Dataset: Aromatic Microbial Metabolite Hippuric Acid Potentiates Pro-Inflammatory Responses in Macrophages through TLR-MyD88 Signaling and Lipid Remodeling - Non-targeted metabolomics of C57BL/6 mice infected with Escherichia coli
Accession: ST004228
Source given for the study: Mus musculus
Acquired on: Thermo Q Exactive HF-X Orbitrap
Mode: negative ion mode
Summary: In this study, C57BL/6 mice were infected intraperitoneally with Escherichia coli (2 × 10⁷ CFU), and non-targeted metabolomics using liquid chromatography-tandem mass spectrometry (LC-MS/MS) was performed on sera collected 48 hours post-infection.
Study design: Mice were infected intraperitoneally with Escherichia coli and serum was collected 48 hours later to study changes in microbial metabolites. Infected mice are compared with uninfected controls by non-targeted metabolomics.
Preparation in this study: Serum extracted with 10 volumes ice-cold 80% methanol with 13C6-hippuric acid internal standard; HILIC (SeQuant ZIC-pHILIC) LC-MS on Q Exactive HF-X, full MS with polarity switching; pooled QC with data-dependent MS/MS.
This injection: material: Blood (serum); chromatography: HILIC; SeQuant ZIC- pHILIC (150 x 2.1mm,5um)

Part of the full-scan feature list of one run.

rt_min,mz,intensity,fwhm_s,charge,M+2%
11.74,608.2663,1.2e5,23,-,-
11.74,381.2847,1.2e5,21,-,-
11.74,174.9835,9.4e4,26,-,-
11.76,73.0294,2.4e6,5,-,-
11.76,326.8455,3.7e5,23,2,-
11.76,174.9753,3.6e5,28,-,-
11.76,394.8371,2.7e5,74,-,-
11.76,348.8168,1.7e5,19,-,-
11.76,258.8762,9.9e4,12,-,-
11.76,227.0715,9.4e4,17,-,-
11.78,143.1076,5.2e6,7,-,-
11.78,129.0920,2.6e6,3,-,-
11.78,176.9607,1.8e6,16,-,-
11.78,343.8210,3.6e5,21,-,-
11.80,94.9907,8.1e5,10,-,-
11.80,145.0869,9.8e4,39,-,-
11.80,363.8108,9.7e4,10,-,-
11.80,342.8231,9.4e4,12,-,-
11.81,73.0294,2.5e6,7,-,-
11.81,343.3217,3.7e5,17,-,-
11.81,344.8191,2.7e5,25,-,-
11.81,315.8605,1.1e5,29,-,-
11.81,174.9290,9.7e4,21,-,-
11.83,344.3194,1.5e6,24,-,-
11.83,89.0244,1.2e6,25,-,-
11.83,350.9343,3.1e5,6,-,-
11.83,326.3474,1.2e5,20,-,-
11.85,96.9696,3.1e6,5,-,-
11.87,127.0400,9.2e4,61,-,-
11.89,143.1076,5.1e6,9,-,-
11.89,538.8577,1.3e5,43,-,-
11.89,477.8011,1.2e5,16,-,-
11.89,302.8362,1.2e5,15,-,-
11.91,129.0920,2.7e6,18,-,-
11.91,478.8003,2.9e5,15,-,-
11.91,274.8753,1.5e5,10,-,-
11.91,651.7656,9.5e4,14,-,-
11.93,156.8948,3.2e5,14,-,-
11.93,161.8938,2.4e5,14,-,-
11.93,164.8953,2.2e5,14,-,-
11.93,472.8017,1.6e5,18,-,-
11.93,474.8000,1.1e5,16,-,-
11.95,162.8933,5.6e5,12,-,-
11.95,160.8926,3.8e5,12,-,-
11.95,450.8461,2.7e5,96,-,-
11.95,174.9766,2.0e5,18,-,-
11.95,475.8008,1.9e5,16,-,-
11.95,476.7995,1.8e5,17,-,-
11.95,274.8732,1.7e5,72,-,-
11.95,155.0713,1.0e5,98,-,-
11.95,93.9727,9.6e4,9,-,-
11.97,115.0763,5.0e6,9,-,-
11.97,219.1754,4.8e6,17,-,-
11.97,84.0090,2.8e6,8,-,-
11.97,159.8938,3.7e5,12,-,-
11.97,432.8352,2.2e5,65,-,-
11.97,480.8026,1.5e5,10,-,-
11.97,654.7655,1.5e5,14,-,-
11.97,107.0501,1.5e5,54,-,-
11.97,652.7640,1.3e5,8,1,-
11.97,274.8908,1.2e5,18,-,-
11.97,648.7660,9.4e4,14,-,-
11.98,174.9377,3.6e5,36,-,-
11.98,158.8929,1.7e5,16,-,-
12.00,96.9695,2.4e6,6,-,-
12.00,116.9284,1.3e6,28,-,-
12.02,274.8786,2.6e5,15,-,-
12.04,73.0294,2.5e6,15,-,-
12.08,737.7867,1.8e5,11,-,-
12.08,174.9998,1.1e5,56,-,-
12.10,143.1076,5.2e6,8,-,-
12.10,101.0607,5.0e6,16,-,-
12.10,84.0090,2.7e6,6,-,-
12.10,89.0244,1.1e6,15,-,-
12.10,294.9154,1.1e5,23,-,-
12.12,115.0764,5.2e6,25,-,-
12.12,121.0294,4.6e6,11,-,-
12.12,108.0216,9.2e4,128,-,-
12.13,93.0345,5.6e6,9,-,-
12.13,87.0451,3.8e6,35,-,-
12.13,129.0920,2.9e6,11,-,-
12.13,78.9590,2.6e6,6,-,-
12.13,96.9696,2.4e6,16,-,-
12.15,84.0090,2.7e6,7,-,-
12.17,350.9381,1.2e5,17,-,-
12.19,73.0294,2.8e6,8,-,-
12.19,78.9590,2.2e6,5,-,-
12.19,350.9329,2.8e5,100,-,-
12.19,900.7945,1.1e5,12,-,-
12.21,94.9907,9.2e5,9,-,-
12.23,143.1076,5.2e6,8,-,-
12.23,121.0294,4.5e6,17,-,-
12.23,185.1183,1.3e5,81,-,-
12.23,551.8316,9.2e4,11,-,-
12.25,74.0328,1.3e5,19,-,-
12.25,115.0036,1.3e5,6,-,-
12.27,78.9590,2.2e6,3,-,-
12.27,281.2485,2.2e5,7,-,-
12.28,174.9611,8.7e5,35,1,-
12.28,276.8860,3.7e5,82,-,-
12.28,96.9774,2.5e5,230,-,-
12.28,174.9480,2.4e5,6,-,-
12.30,116.9284,1.8e6,21,-,-
12.30,178.8842,2.8e5,59,-,-
12.30,281.9339,1.6e5,108,-,-
12.30,180.8999,1.1e5,16,-,-
12.32,143.1076,5.3e6,11,-,-
12.32,87.0451,3.7e6,8,-,-
12.32,336.8452,1.8e5,23,-,-
12.32,174.9650,1.6e5,10,-,-
12.34,129.0920,2.8e6,6,-,-
12.34,96.9696,2.1e6,18,-,-
12.34,174.9754,3.2e5,32,-,-
12.34,156.9497,2.4e5,30,-,-
12.34,174.9692,2.0e5,10,-,-
12.34,724.8168,9.4e4,14,-,-
12.36,327.8395,3.3e5,27,-,-
12.36,241.8480,1.4e5,18,-,-
12.38,275.8820,2.3e6,236,-,-
12.38,78.9590,2.2e6,8,-,-
12.38,94.9903,8.2e5,11,-,-
12.38,276.8803,5.9e5,78,-,-
12.38,68.7214,2.0e5,239,-,-
12.38,68.7220,1.6e5,239,-,-
12.40,272.8876,1.0e6,237,-,-
12.40,256.8715,9.2e5,244,-,-
12.40,638.8132,1.6e5,23,-,-
12.40,257.8717,1.2e5,56,-,-
12.40,729.8057,9.8e4,15,-,-
12.44,740.7973,1.0e5,9,-,-
12.47,174.9435,1.7e5,27,-,-
12.49,115.0764,5.2e6,10,-,-
12.49,171.1391,2.1e6,96,-,-
12.49,78.9590,2.1e6,10,-,-
12.49,373.8908,9.3e4,12,-,-
12.51,538.8575,1.7e5,11,-,-
12.51,174.9136,9.3e4,126,-,-
12.53,84.0091,2.9e6,12,-,-
12.53,73.0295,2.7e6,23,-,-
12.53,713.8409,1.7e5,11,-,-
12.53,174.9696,1.7e5,24,-,-
12.55,121.0294,4.6e6,23,-,-
12.55,78.9590,2.0e6,6,-,-
12.55,209.0092,1.7e5,9,-,-
12.57,219.1754,5.0e6,28,-,-
12.57,392.8771,3.0e6,263,1,-
12.57,89.0244,1.2e6,34,-,-
12.57,550.8310,1.1e6,240,-,-
12.57,450.8758,1.3e5,20,-,-
12.57,269.2488,1.0e5,28,-,-
12.57,610.7975,9.8e4,41,-,-
12.57,470.8797,9.6e4,35,-,-
12.62,101.0607,5.1e6,10,-,-
12.62,115.0763,5.1e6,7,-,-
12.62,129.0920,2.8e6,23,-,-
12.62,174.9380,2.9e5,34,-,-
12.62,156.9422,2.4e5,17,-,-
12.62,274.8910,1.2e5,17,-,-
12.62,199.0976,9.3e4,38,-,-
12.64,94.9909,6.2e5,6,-,-
12.66,143.1076,5.2e6,16,-,-
12.66,274.8752,1.4e5,32,-,-
12.68,93.0345,5.6e6,16,-,-
12.68,582.8049,2.0e5,65,-,-
12.70,174.9751,3.0e5,27,-,-
12.70,725.8134,1.9e5,29,-,-
12.72,87.0451,3.8e6,23,-,-
12.72,96.9600,5.6e5,156,-,-
12.74,80.9651,2.4e5,60,-,-
12.75,129.0920,2.6e6,11,-,-
12.77,86.9747,2.7e6,10,-,-
12.77,594.8378,1.2e5,82,-,-
12.77,636.8475,1.0e5,21,-,-
12.79,84.0091,2.7e6,9,-,-
12.79,96.9696,2.0e6,44,-,-
12.79,724.8337,3.7e5,181,-,-
12.79,350.9087,2.5e5,26,-,-
12.79,174.9481,1.7e5,9,-,-
12.81,564.8419,1.2e5,34,-,-
12.81,311.1687,1.1e5,43,-,-
12.83,115.0764,5.0e6,9,-,-
12.83,556.8520,9.5e4,26,-,-
12.85,101.0607,5.0e6,8,-,-
12.85,143.1077,5.0e6,12,-,-
12.85,87.0451,3.7e6,5,-,-
12.85,583.8028,1.7e5,36,-,-
12.85,924.7429,1.0e5,18,-,-
12.85,278.9305,9.2e4,36,-,-
12.91,86.9747,2.5e6,12,-,-
12.91,78.9590,2.0e6,44,-,-
12.92,115.0764,4.9e6,5,-,-
12.92,73.0295,2.6e6,23,-,-
12.92,288.9013,1.3e5,12,-,-
12.94,129.0921,2.6e6,12,-,-
12.94,913.7523,1.2e5,6,-,-
12.96,112.9372,6.3e5,14,-,-
12.98,86.9747,2.5e6,7,-,-
12.98,116.9285,1.4e6,16,-,-
13.00,91.0233,1.0e5,8,-,-
13.02,550.8432,1.6e5,42,-,-
